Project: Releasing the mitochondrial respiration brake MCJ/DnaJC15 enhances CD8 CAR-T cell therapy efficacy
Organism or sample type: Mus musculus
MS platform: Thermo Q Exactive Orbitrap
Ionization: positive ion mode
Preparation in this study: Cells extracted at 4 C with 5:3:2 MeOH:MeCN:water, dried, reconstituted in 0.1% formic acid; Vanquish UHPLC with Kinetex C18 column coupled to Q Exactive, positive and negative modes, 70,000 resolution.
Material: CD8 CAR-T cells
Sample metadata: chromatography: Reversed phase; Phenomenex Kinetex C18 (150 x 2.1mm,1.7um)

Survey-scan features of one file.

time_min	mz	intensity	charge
2.04	78.175	1.6e5	-
2.04	357.301	1.6e5	2
2.04	770.607	1.4e5	-
2.04	870.549	1.2e5	1
2.04	745.594	1.2e5	-
2.04	213.076	1.0e5	-
2.04	824.582	8.5e4	-
2.04	803.600	8.3e4	-
2.04	692.414	7.4e4	-
2.04	87.401	6.6e4	-
2.04	704.414	6.5e4	-
2.04	782.062	6.4e4	-
2.04	822.565	6.3e4	-
2.04	173.165	5.8e4	-
2.04	78.287	5.5e4	-
2.04	280.264	5.0e4	-
2.05	732.555	1.1e6	1
2.05	87.064	8.2e5	-
2.05	734.571	6.8e5	1
2.05	780.554	6.5e5	-
2.05	744.555	5.9e5	1
2.05	730.539	5.2e5	-
2.05	701.560	4.4e5	1
2.05	89.619	4.0e5	-
2.05	814.560	3.3e5	-
2.05	731.607	3.0e5	-
2.05	811.606	2.8e5	-
2.05	706.539	2.4e5	-
2.05	678.471	2.2e5	1
2.05	87.176	2.0e5	-
2.05	89.731	1.9e5	-
2.05	227.164	1.9e5	-
2.05	729.591	1.7e5	-
2.05	700.528	1.5e5	-
2.05	783.526	1.5e5	-
2.05	195.138	1.4e5	-
2.05	623.412	1.4e5	-
2.05	759.636	1.4e5	1
2.05	624.388	1.2e5	-
2.05	798.565	1.1e5	1
2.05	718.539	1.1e5	-
2.05	298.274	1.1e5	-
2.05	783.535	1.1e5	-
2.05	84.398	9.9e4	-
2.05	802.596	9.7e4	-
2.05	84.510	9.4e4	-
2.05	652.382	8.7e4	-
2.05	281.175	8.6e4	-
2.05	77.999	8.4e4	-
2.05	771.571	8.3e4	-
2.05	634.372	7.5e4	-
2.05	648.424	7.0e4	-
2.05	872.565	6.9e4	-
2.05	811.034	6.3e4	-
2.05	132.102	5.9e4	-
2.05	863.548	5.4e4	-
2.05	258.206	5.2e4	-
2.05	343.286	1.1e6	-
2.05	368.264	4.7e5	-
2.05	742.575	4.6e5	-
2.05	84.286	2.5e5	-
2.05	544.340	2.2e5	-
2.05	800.581	2.0e5	-
2.05	351.238	1.8e5	-
2.05	816.576	1.7e5	1
2.05	778.566	1.3e5	-
2.05	243.159	1.1e5	-
2.05	648.388	1.1e5	-
2.05	726.544	9.5e4	-
2.05	668.414	9.5e4	-
2.05	769.593	9.2e4	-
2.05	792.590	8.6e4	-
2.05	662.404	8.0e4	-
2.05	729.563	7.9e4	-
2.05	687.443	7.7e4	-
2.05	281.138	7.5e4	-
2.05	290.211	7.5e4	-
2.05	717.591	6.8e4	-
2.05	123.081	5.0e4	-
2.06	149.023	5.2e5	-
2.06	766.575	3.0e5	1
2.06	223.097	2.9e5	-
2.06	214.253	2.4e5	-
2.06	90.008	1.5e5	-
2.06	772.550	1.1e5	-
2.06	836.543	9.1e4	-
2.06	99.014	8.7e4	-
2.06	280.175	7.4e4	-
2.06	822.031	7.4e4	-
2.06	678.435	7.2e4	-
2.06	728.450	7.2e4	-
2.06	860.529	6.9e4	-
2.06	753.563	6.6e4	-
2.06	716.450	6.4e4	-
2.06	754.536	5.8e4	-
2.06	190.126	2.5e5	-
2.06	813.685	2.3e5	-
2.06	373.220	1.9e5	-
2.06	878.539	1.6e5	-
2.06	716.559	7.4e4	-
2.06	852.538	6.2e4	-
2.07	343.787	5.0e5	-
2.07	757.622	8.8e4	-
2.07	764.559	7.0e4	-
2.07	245.175	6.3e4	-
2.07	609.396	6.0e4	-
2.07	393.330	5.9e4	-
2.07	285.131	5.5e4	-
2.07	740.560	3.9e4	-
2.07	163.075	1.1e6	1
2.07	239.128	8.5e5	1
2.07	352.291	3.6e5	-
2.07	788.615	2.4e5	1
2.07	718.575	9.9e4	-
2.07	84.062	9.7e4	-
2.07	69.070	8.5e4	-
2.07	342.780	7.1e4	-
2.07	772.586	7.1e4	-
2.07	854.554	6.9e4	-
2.07	528.309	6.2e4	-
2.07	285.204	5.8e4	-
2.07	651.407	5.3e4	-
2.07	89.955	5.0e4	-
2.07	117.091	4.6e4	-
2.07	810.600	4.9e5	-
2.07	432.311	2.8e5	1
2.07	731.542	2.6e5	-
2.07	785.653	1.6e5	-
2.07	269.138	1.6e5	-
2.07	414.300	1.2e5	-
2.07	85.395	1.1e5	-
2.07	272.222	9.3e4	-
2.07	195.644	9.3e4	-
2.07	782.631	8.7e4	1
2.07	257.138	8.2e4	-
2.07	710.461	5.9e4	-
2.07	403.175	4.5e4	-
2.07	775.569	4.1e4	-
2.07	813.620	4.0e4	-
2.08	199.029	4.1e5	-
2.08	385.346	1.7e5	-
2.08	90.008	1.3e5	-
2.08	783.621	1.1e5	-
2.08	801.584	1.1e5	-
2.08	566.304	8.9e4	-
2.08	746.607	6.8e4	-
2.08	826.596	6.6e4	-
2.08	253.143	6.3e4	-
2.08	788.672	5.8e4	-
2.08	806.619	5.6e4	-
2.08	143.143	5.5e4	-
2.08	311.222	5.3e4	-
2.08	718.429	5.2e4	-
2.08	747.573	5.2e4	-
2.08	791.540	4.8e4	-
2.08	566.345	4.6e4	-
2.08	263.237	4.4e4	-
2.08	113.071	3.4e5	-
2.08	250.178	1.9e5	-
2.08	324.202	1.6e5	-
2.08	815.563	1.6e5	-
2.08	211.169	1.0e5	-
2.08	193.159	7.9e4	-
2.08	356.293	7.7e4	-
2.08	690.434	6.2e4	-
2.08	342.373	6.2e4	-
2.09	213.146	2.0e5	-
2.09	184.073	1.1e5	-
2.09	811.669	1.1e5	-
2.09	782.496	8.7e4	-
2.09	417.750	8.6e4	-
2.09	191.164	8.0e4	-
2.09	748.528	7.0e4	-
2.09	844.533	6.9e4	-
2.09	235.169	4.1e4	-
2.09	255.159	1.9e5	-
2.09	342.278	1.7e5	-
2.09	157.122	1.2e5	-
2.09	223.169	8.7e4	-
2.09	136.022	8.2e4	-
2.09	386.350	6.4e4	-
2.09	500.380	6.3e4	-
2.09	187.126	5.6e4	-
2.09	223.133	4.6e4	-
2.09	349.329	4.2e4	-
2.10	163.112	8.1e5	1
2.10	450.322	4.5e5	1
2.10	193.122	5.4e4	-
2.10	151.112	2.3e5	-
2.10	258.279	1.4e5	-
2.10	259.094	1.4e5	-
2.10	291.217	1.1e5	-
2.10	297.170	1.0e5	-
2.10	256.300	9.2e4	-
2.10	420.764	6.3e4	-
2.10	308.243	5.8e4	-
2.10	131.904	4.2e4	-
2.11	353.230	7.2e5	1
2.11	295.227	6.6e5	1
2.11	279.093	4.7e5	1
